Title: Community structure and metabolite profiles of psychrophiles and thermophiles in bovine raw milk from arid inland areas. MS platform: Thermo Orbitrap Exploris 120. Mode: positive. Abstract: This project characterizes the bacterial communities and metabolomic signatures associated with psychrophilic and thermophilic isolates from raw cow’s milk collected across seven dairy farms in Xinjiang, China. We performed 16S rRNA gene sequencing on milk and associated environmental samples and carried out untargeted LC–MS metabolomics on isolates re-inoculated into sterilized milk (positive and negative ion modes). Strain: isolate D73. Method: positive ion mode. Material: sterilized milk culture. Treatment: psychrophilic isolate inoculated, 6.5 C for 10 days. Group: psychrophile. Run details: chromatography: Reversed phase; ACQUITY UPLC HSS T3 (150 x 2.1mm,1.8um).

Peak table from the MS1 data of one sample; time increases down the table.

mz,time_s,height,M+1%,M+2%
279.1948,340,5.2e4,-,-
408.1998,340,4.7e4,-,-
112.5199,341,1.2e5,-,-
393.9531,341,7.6e4,-,-
330.2497,341,6.8e4,-,-
253.1802,341,6.5e4,-,-
380.3398,341,4.8e4,-,-
201.1965,341,6.9e4,-,-
341.1966,341,5.5e4,-,-
379.2780,341,4.6e4,-,-
307.1894,341,4.5e4,-,-
694.4511,341,4.3e4,-,-
752.5079,341,7.5e4,-,-
177.1276,341,7.1e4,-,-
430.6536,341,5.9e4,-,-
123.0919,341,5.2e4,-,-
355.9337,341,4.4e4,-,-
334.3113,341,4.3e4,-,-
228.2689,341,1.4e5,-,-
341.1386,341,1.1e5,-,-
319.2266,341,1.0e5,-,-
343.3326,341,8.5e4,-,-
394.2878,341,7.3e4,-,-
240.1387,341,7.1e4,-,-
306.2799,341,7.0e4,-,-
267.1959,341,6.5e4,-,-
978.7699,341,5.9e4,90,-
130.9666,341,4.6e4,-,-
544.3501,342,3.5e5,33,-
566.3319,342,3.1e5,30,-
144.9571,342,1.6e5,-,-
376.3425,342,1.5e5,-,-
378.9429,342,1.1e5,-,-
319.3304,342,1.1e5,-,-
317.3443,342,9.5e4,-,-
140.9860,342,7.9e4,-,-
336.2608,342,7.0e4,-,-
101.0115,342,5.4e4,-,-
283.2635,342,4.8e4,-,-
298.3109,342,4.7e4,-,-
746.5687,342,4.6e4,-,-
131.5336,342,1.9e5,-,-
767.6155,342,8.0e4,-,-
317.3003,342,8.0e4,-,-
213.1488,342,6.0e4,-,-
275.1628,342,4.6e4,-,-
412.3064,342,4.1e5,62,-
140.9959,342,6.7e4,-,-
847.6999,342,5.9e4,-,-
358.3325,342,5.3e4,-,-
318.3015,342,5.2e4,-,-
399.8513,342,4.9e4,-,-
384.3114,343,3.3e5,45,-
759.5691,343,1.5e5,-,-
331.2641,343,7.9e4,-,-
383.3326,343,7.8e4,-,-
244.1912,343,5.7e4,-,-
365.1730,343,5.6e4,-,-
867.6294,343,4.6e4,-,-
570.4578,343,4.5e4,-,-
382.3295,343,1.8e5,-,-
209.0133,343,6.4e4,-,-
395.1832,343,5.7e4,-,-
221.9943,343,4.6e4,-,-
555.4377,343,4.8e4,-,-
717.4449,343,4.7e4,-,-
193.1225,343,4.6e4,-,-
242.2846,343,1.3e5,-,-
112.5199,343,1.1e5,-,-
223.0969,343,1.0e5,-,-
346.6079,343,6.7e4,-,-
518.9067,343,6.0e4,-,-
299.2012,343,6.0e4,-,-
235.1331,343,5.5e4,-,-
165.9832,343,5.0e4,-,-
177.0548,344,1.4e5,-,-
295.1734,344,5.0e4,-,-
679.5630,344,7.5e4,-,-
383.2436,344,4.9e4,-,-
265.1045,344,4.9e4,-,-
317.1365,344,1.3e5,-,-
450.2910,344,7.3e4,-,-
633.2129,344,5.6e4,-,-
287.0863,344,4.9e4,-,-
514.2749,344,4.4e4,-,-
344.3165,345,1.8e5,27,-
302.3058,345,1.7e5,-,-
252.9975,345,8.0e4,-,-
293.2461,345,6.4e4,-,-
150.0269,345,5.3e4,-,-
331.0027,345,2.2e5,-,-
517.9034,345,2.1e5,65,-
423.2361,345,2.0e5,29,-
311.1858,345,1.8e5,-,-
251.0005,345,1.2e5,-,-
300.2902,345,1.2e5,-,-
398.3083,345,7.4e4,52,-
113.0598,345,5.9e4,-,-
585.4842,345,5.6e4,-,-
760.2211,345,5.2e4,-,-
251.1817,345,4.6e4,-,-
306.2433,345,4.3e4,-,-
452.1535,345,4.2e5,23,-
256.3003,345,1.3e5,-,-
447.1981,346,2.9e5,24,-
475.2295,346,1.8e5,25,-
141.9938,346,4.9e4,-,-
219.1383,346,1.5e5,-,-
371.3287,346,7.9e4,-,-
469.2957,346,7.1e4,-,-
574.3751,346,6.9e4,-,-
451.2849,346,1.1e5,-,-
298.2746,346,8.6e4,-,-
316.2851,347,1.6e5,-,-
338.2672,347,1.3e5,-,-
296.2951,347,6.2e4,-,-
219.1747,347,6.4e4,-,-
123.0918,347,4.7e4,-,-
418.3897,347,4.5e4,-,-
677.5017,347,4.3e4,-,-
286.3109,347,3.0e5,23,-
130.5218,347,1.6e5,-,-
167.1069,347,9.7e4,-,-
258.1197,347,6.5e4,-,-
824.6558,347,4.3e4,-,-
185.9837,348,4.5e5,-,-
300.3266,348,2.3e5,16,-
374.3636,348,2.0e5,25,-
237.6058,348,1.2e5,-,-
208.0157,348,1.1e5,-,-
236.1066,348,1.1e5,-,-
184.0018,348,8.5e4,-,-
463.3286,348,6.2e4,-,-
437.3122,348,6.1e4,-,-
361.2357,348,6.0e4,-,-
113.0347,348,5.9e4,-,-
425.3786,348,5.8e4,-,-
834.5209,348,5.4e4,-,-
104.1071,348,4.9e4,-,-
730.5387,348,4.8e4,-,-
298.3106,348,4.7e4,-,-
796.5705,348,3.2e5,38,-
751.5125,348,2.6e5,44,-
414.2159,348,1.8e5,-,-
407.3024,348,1.2e5,-,-
449.3491,348,9.0e4,-,-
255.1959,348,8.1e4,-,-
434.3132,348,6.8e4,-,-
524.3722,348,4.9e4,-,-
563.1856,348,3.5e5,35,-
387.1937,348,1.7e5,-,-
181.0862,348,1.5e5,-,-
558.2303,348,1.3e5,36,-
466.2297,348,6.9e4,-,-
409.1760,348,6.2e4,-,-
291.1948,348,5.1e4,-,-
225.1319,348,4.7e4,-,-
748.6227,348,4.5e4,-,-
277.1782,348,1.3e5,-,-
476.3242,348,9.7e4,-,-
358.3322,348,7.7e4,-,-
330.2505,348,5.5e4,-,-
257.6202,348,5.4e4,-,-
130.0864,348,4.7e4,-,-
586.2615,349,9.5e4,-,-
369.3065,349,8.9e4,65,-
850.5456,349,5.7e4,-,-
300.2537,349,4.7e4,-,-
435.8069,349,4.7e4,-,-
129.0660,349,4.6e4,-,-
302.1214,349,2.0e5,-,-
347.1709,349,1.6e5,-,-
369.1528,349,7.5e4,-,-
305.2097,349,6.5e4,-,-
395.1108,349,4.6e4,-,-
649.4813,349,4.5e4,-,-
273.0972,349,4.5e4,-,-
910.5543,349,1.6e5,-,-
259.1542,349,6.4e4,-,-
199.0154,349,5.8e4,-,-
657.2736,349,4.6e4,-,-
243.0842,349,4.3e4,-,-
100.5108,350,3.3e5,-,-
335.2215,350,1.1e5,-,-
373.1287,350,7.3e4,-,-
315.1958,350,4.6e4,-,-
536.8020,350,1.4e5,60,-
261.1813,350,7.5e4,-,-
700.4990,350,6.3e4,-,-
357.2046,350,5.3e4,-,-
600.5078,350,5.0e4,-,-
717.3053,350,7.6e4,-,-
209.1540,350,1.6e5,-,-
489.3587,350,8.9e4,-,-
457.4008,350,4.8e4,-,-
353.2931,351,8.5e4,-,-
237.1854,351,8.0e4,-,-
471.3474,351,7.7e4,-,-
812.4460,351,7.4e4,-,-
532.2921,351,7.1e4,-,-
